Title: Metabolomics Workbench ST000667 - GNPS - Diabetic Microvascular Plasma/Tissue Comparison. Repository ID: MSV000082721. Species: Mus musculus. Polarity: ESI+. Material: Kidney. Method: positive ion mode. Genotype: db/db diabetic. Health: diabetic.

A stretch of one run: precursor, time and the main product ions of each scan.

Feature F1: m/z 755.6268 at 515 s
670.606	100
755.637	57
693.593	29
482.386	10
59.064	10
693.622	6
565.510	5
673.613	4
670.558	4
561.522	4
329.246	3
697.575	3
693.514	3
481.365	3

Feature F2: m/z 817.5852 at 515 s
676.633	100
195.037	96
817.593	47
184.073	38
196.039	23
675.644	13
116.967	9
782.647	7
675.593	7
134.977	5
636.643	4
759.569	2
185.072	2
605.617	2

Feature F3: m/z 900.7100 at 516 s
253.089	100
195.035	29
706.681	22
900.708	11
842.663	6
59.063	5

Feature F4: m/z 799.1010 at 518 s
411.045	100
217.018	57
605.075	40
799.103	21
59.063	11
694.608	4
587.062	2

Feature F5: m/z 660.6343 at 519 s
262.254	100
280.261	38
612.603	31
368.382	22
630.624	22
250.250	15
280.285	10
250.261	7
306.807	7
600.584	2

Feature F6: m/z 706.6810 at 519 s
706.678	100
59.064	41
630.616	14
262.253	3
648.624	3
601.515	2
407.314	2
409.330	2
704.402	1
612.603	1
704.443	1

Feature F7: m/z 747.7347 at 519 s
630.615	100
648.627	33
262.252	22
433.355	15
612.597	12
747.729	10
432.348	9
59.062	7
250.254	6
450.371	5
280.265	5
687.568	5
451.375	4
669.574	3
630.667	3
612.626	3

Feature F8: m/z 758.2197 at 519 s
758.218	100
281.051	15
503.106	14
429.089	9
341.017	7
415.035	6
355.070	6
299.061	4
221.085	4
359.027	2
326.968	2
147.065	1
207.032	1
267.000	1
295.105	1
475.004	1
149.046	1
741.201	1
239.097	1
225.043	1

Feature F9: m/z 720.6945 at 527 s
720.699	100
605.545	17
601.519	15
579.535	13
421.333	11
59.063	11
423.347	10
685.606	7
605.572	6
644.640	3
703.581	3
661.543	2
605.594	2
718.337	2
184.073	2
703.606	2
662.646	2
703.510	1
626.615	1
656.619	1
449.363	1
322.310	1
656.671	1
263.237	1
396.354	1

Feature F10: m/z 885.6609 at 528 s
885.651	100
691.611	94
691.637	50
59.062	14
823.502	10
691.568	6
217.019	5
411.042	5
798.527	3

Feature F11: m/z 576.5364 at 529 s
447.379	100
576.529	90
503.438	87
149.060	38
503.462	37
107.051	23
167.073	22
559.504	11
195.039	9
503.899	7
163.113	6
149.074	6
163.107	4
205.125	3

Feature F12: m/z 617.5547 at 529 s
617.549	100
59.062	40
530.462	31
488.472	31
530.444	12
195.034	7
283.148	6

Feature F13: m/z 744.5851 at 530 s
744.582	100
727.567	30
197.080	27
603.534	20
629.553	8
237.107	3
659.618	3
235.101	3
629.523	3
263.127	3
467.317	3
191.179	3
455.321	3
331.194	3
709.505	2
135.119	2
535.379	2
149.132	2
709.475	2
231.104	2
662.537	2
646.467	2
137.135	2
203.174	2
341.312	2
121.104	2
173.138	2
381.352	1

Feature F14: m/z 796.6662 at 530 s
796.662	100
738.614	39
579.540	5
779.580	3
59.063	3
738.659	3
537.476	3
495.391	2
753.459	2
745.517	2
197.082	2
655.548	2
184.074	2
655.573	2
543.429	1
518.433	1

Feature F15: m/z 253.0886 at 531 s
195.037	100
116.969	76
59.064	41
253.088	12
134.979	7
152.988	3
88.938	3
114.953	3

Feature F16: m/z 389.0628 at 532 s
195.036	100
116.968	34
371.054	16
389.066	6
134.979	5
152.990	3

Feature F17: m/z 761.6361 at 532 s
761.638	100
184.073	59
59.062	17
744.550	14
185.070	9
759.143	7
59.068	4
185.084	4
728.553	4
509.291	3
281.054	2

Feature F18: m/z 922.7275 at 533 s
195.036	100
922.724	27
196.040	13
116.968	7
184.072	2

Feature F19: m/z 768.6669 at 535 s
627.530	100
749.539	17
423.382	14
341.304	12
467.372	8
495.404	7
579.535	5
751.627	4
293.234	2
733.604	2
653.531	2
184.074	2

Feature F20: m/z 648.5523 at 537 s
529.461	100
648.554	61
473.396	38
203.107	29
161.097	19
545.456	17
630.620	13
221.114	9
262.257	9
546.475	8
217.168	6
275.162	5
613.578	5
259.168	5
501.469	4
646.420	3
612.610	3
119.087	3
219.107	3
264.266	2
263.244	2
261.147	2

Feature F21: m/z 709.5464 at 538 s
59.063	100
633.639	39
709.550	33
409.324	24
410.333	22
632.630	13
264.268	13
604.546	9
60.066	9
651.661	9
265.271	7
604.524	5
576.503	5
603.542	5
707.409	5
436.342	5
265.254	4
409.348	4

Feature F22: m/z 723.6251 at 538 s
632.632	100
723.624	87
706.518	75
663.456	22
608.562	21
706.500	11
650.621	11
607.388	10
59.063	9
625.512	5
217.024	3

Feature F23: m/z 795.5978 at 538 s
795.605	100
750.539	22
713.569	15
778.659	12
69.047	8
494.386	7
197.082	2
69.061	1
184.073	1
59.062	1

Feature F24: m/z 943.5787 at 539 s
749.543	100
184.074	57
943.565	14
185.076	9
687.571	5
686.568	4
217.016	3
685.569	3
883.596	3
686.533	2
125.000	2

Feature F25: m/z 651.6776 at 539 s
633.634	100
264.269	33
265.273	25
615.624	15
282.279	5
283.282	4
603.621	4
252.268	4
632.630	3
253.272	2

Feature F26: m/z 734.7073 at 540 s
184.074	100
734.704	100
601.524	21
435.353	11
437.363	8
385.018	7
658.656	7
435.372	7
627.272	7
59.063	7
437.385	6
435.327	5
573.478	5
437.347	4
125.002	4
732.197	3
601.542	3

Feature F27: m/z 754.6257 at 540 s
672.623	100
754.624	27
599.491	4
599.515	3
623.486	3
633.629	2

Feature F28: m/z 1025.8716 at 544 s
967.817	100
1025.872	31
184.074	13
683.545	2

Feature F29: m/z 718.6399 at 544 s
718.643	100
397.364	54
701.616	26
603.532	23
683.603	21
701.600	20
577.514	15
361.276	13
287.237	11
632.631	9
524.353	7
632.652	5
95.088	5
548.459	5
184.074	5
701.570	4
603.557	3
143.081	3
269.224	2

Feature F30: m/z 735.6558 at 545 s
59.063	100
184.072	43
659.656	20
185.078	13
602.518	8
262.253	7
733.353	7
617.166	6
718.609	5
60.065	5
280.263	5
